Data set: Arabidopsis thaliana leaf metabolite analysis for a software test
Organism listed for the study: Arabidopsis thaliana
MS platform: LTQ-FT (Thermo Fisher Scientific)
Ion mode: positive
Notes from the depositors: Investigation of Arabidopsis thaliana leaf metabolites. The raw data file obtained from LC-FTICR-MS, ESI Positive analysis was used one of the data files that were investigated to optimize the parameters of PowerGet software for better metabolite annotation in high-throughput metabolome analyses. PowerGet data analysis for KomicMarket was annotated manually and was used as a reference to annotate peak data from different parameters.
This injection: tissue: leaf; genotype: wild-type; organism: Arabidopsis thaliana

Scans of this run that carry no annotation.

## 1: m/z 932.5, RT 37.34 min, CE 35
349.2 (25) 358.4 (8) 365.1 (11) 431.2 (10)
439.4 (9) 449.3 (8) 454.8 (9) 488.2 (12)
505.3 (18) 506.2 (32) 511.2 (56) 511.8 (90)
512.4 (12) 518.3 (8) 520.1 (100) 534.3 (8)
547.2 (9) 639.1 (8) 668.3 (23) 769.4 (8)
770.5 (65) 798.5 (25) 847.4 (79) 863.5 (8)
872.9 (9) 874.1 (12) 914.4 (25) 917.6 (10)

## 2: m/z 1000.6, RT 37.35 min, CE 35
331.5 (27) 418.4 (24) 485.1 (23) 521.0 (48)
522.2 (51) 527.2 (20) 571.1 (20) 595.6 (21)
597.3 (43) 615.2 (26) 708.0 (52) 779.5 (33)
803.9 (26) 810.5 (18) 820.4 (18) 827.9 (32)
838.4 (47) 864.0 (35) 919.3 (32) 932.0 (72)
937.5 (33) 954.6 (23) 956.2 (37) 966.5 (60)
979.9 (45) 980.6 (35) 982.4 (100) 984.5 (51)

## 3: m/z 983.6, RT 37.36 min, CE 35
511.8 (19) 539.2 (19) 562.6 (49) 570.9 (43)
580.3 (26) 596.3 (32) 608.9 (17) 613.3 (38)
653.4 (17) 659.4 (56) 677.0 (32) 691.4 (23)
699.4 (40) 705.5 (22) 727.2 (27) 752.3 (20)
767.4 (27) 809.6 (21) 821.3 (100) 833.4 (23)
847.5 (27) 855.6 (19) 897.2 (23) 901.2 (30)
902.0 (22) 914.5 (42) 939.4 (28) 940.8 (69)

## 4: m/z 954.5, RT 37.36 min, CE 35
356.1 (19) 460.0 (12) 511.3 (60) 512.0 (17)
534.5 (50) 535.5 (34) 542.2 (30) 570.3 (18)
629.2 (12) 646.7 (13) 662.3 (14) 712.9 (13)
715.2 (15) 764.3 (13) 777.1 (15) 792.7 (56)
793.5 (13) 796.3 (68) 836.7 (20) 839.0 (21)
839.6 (13) 862.8 (17) 868.3 (44) 884.3 (20)
904.7 (16) 917.5 (21) 922.2 (17) 936.5 (100)

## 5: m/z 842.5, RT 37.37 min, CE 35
347.2 (50) 349.4 (59) 365.3 (47) 414.4 (65)
431.3 (45) 489.4 (54) 499.4 (47) 505.3 (50)
515.3 (68) 532.2 (48) 542.0 (47) 547.5 (62)
549.3 (64) 553.2 (70) 611.5 (44) 615.5 (79)
646.7 (53) 663.5 (56) 680.5 (63) 698.2 (71)
714.6 (49) 742.7 (55) 744.2 (88) 746.7 (77)
756.4 (100) 784.5 (52) 805.5 (54) 824.4 (64)

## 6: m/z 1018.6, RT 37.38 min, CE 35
349.6 (10) 438.2 (16) 522.4 (13) 533.4 (32)
561.3 (9) 565.2 (13) 566.1 (21) 579.1 (13)
695.2 (100) 709.3 (14) 726.1 (30) 727.3 (89)
731.5 (17) 740.4 (9) 775.2 (13) 785.6 (13)
807.7 (11) 827.2 (12) 844.5 (14) 857.4 (58)
891.2 (14) 931.7 (15) 933.5 (16) 960.5 (12)
974.5 (58) 991.2 (17) 1000.3 (13) 1001.7 (10)

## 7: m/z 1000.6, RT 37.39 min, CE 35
395.6 (24) 462.4 (19) 511.6 (20) 525.6 (27)
541.8 (23) 591.7 (22) 621.0 (23) 687.2 (56)
709.2 (18) 715.7 (18) 837.5 (20) 838.1 (26)
858.6 (24) 864.1 (24) 881.4 (22) 898.6 (22)
907.2 (18) 931.3 (31) 931.9 (56) 942.7 (32)
956.6 (17) 958.5 (17) 965.3 (48) 980.6 (93)
981.6 (34) 982.7 (26) 984.5 (100) 988.0 (20)

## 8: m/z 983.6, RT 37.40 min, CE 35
344.8 (25) 356.1 (20) 364.3 (27) 519.0 (31)
522.8 (31) 539.9 (53) 570.3 (24) 571.0 (38)
623.4 (22) 641.5 (22) 659.2 (30) 702.7 (33)
708.9 (26) 731.6 (100) 759.3 (16) 782.6 (35)
808.6 (17) 821.4 (50) 825.5 (16) 837.5 (34)
863.9 (18) 893.5 (20) 895.3 (17) 905.5 (29)
909.3 (29) 924.1 (43) 929.5 (24) 933.6 (17)

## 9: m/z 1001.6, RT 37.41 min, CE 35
363.1 (18) 471.6 (41) 495.4 (23) 533.3 (22)
621.4 (19) 655.3 (19) 657.3 (29) 674.1 (37)
675.3 (53) 691.0 (26) 695.2 (100) 696.6 (30)
709.4 (37) 757.3 (17) 812.3 (21) 825.7 (21)
831.6 (46) 848.6 (36) 853.5 (17) 858.0 (27)
908.2 (36) 916.6 (18) 920.6 (72) 923.2 (29)
943.7 (36) 983.4 (35) 984.8 (35) 985.7 (29)

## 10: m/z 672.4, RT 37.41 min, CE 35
204.8 (15) 247.3 (32) 281.1 (10) 293.3 (46)
309.1 (13) 330.2 (27) 359.2 (26) 375.6 (17)
386.0 (16) 435.8 (33) 457.7 (22) 559.4 (100)
571.9 (44) 597.2 (32) 598.2 (38) 614.7 (16)
628.5 (27) 636.6 (7) 653.7 (59) 655.3 (65)
657.2 (20)

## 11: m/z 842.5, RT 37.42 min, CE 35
349.2 (34) 350.1 (20) 368.3 (29) 401.3 (18)
405.1 (22) 416.9 (18) 423.3 (21) 438.1 (18)
503.2 (29) 505.0 (50) 514.2 (27) 515.1 (100)
549.2 (45) 569.3 (18) 570.4 (19) 593.1 (18)
611.3 (25) 645.5 (45) 695.9 (87) 697.4 (52)
755.9 (18) 791.0 (19) 804.1 (22) 805.2 (19)
806.4 (23) 807.4 (17) 824.2 (94) 825.1 (46)

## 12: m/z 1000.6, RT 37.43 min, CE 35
433.2 (28) 486.0 (24) 491.9 (20) 535.2 (29)
587.3 (21) 599.9 (52) 658.5 (27) 673.1 (48)
674.6 (27) 687.4 (81) 688.4 (100) 715.6 (74)
838.2 (19) 880.5 (24) 890.5 (19) 896.5 (21)
907.9 (23) 911.1 (70) 919.3 (21) 931.5 (84)
938.8 (37) 944.6 (19) 952.7 (21) 956.0 (36)
958.3 (25) 972.4 (33) 981.4 (26) 983.9 (29)
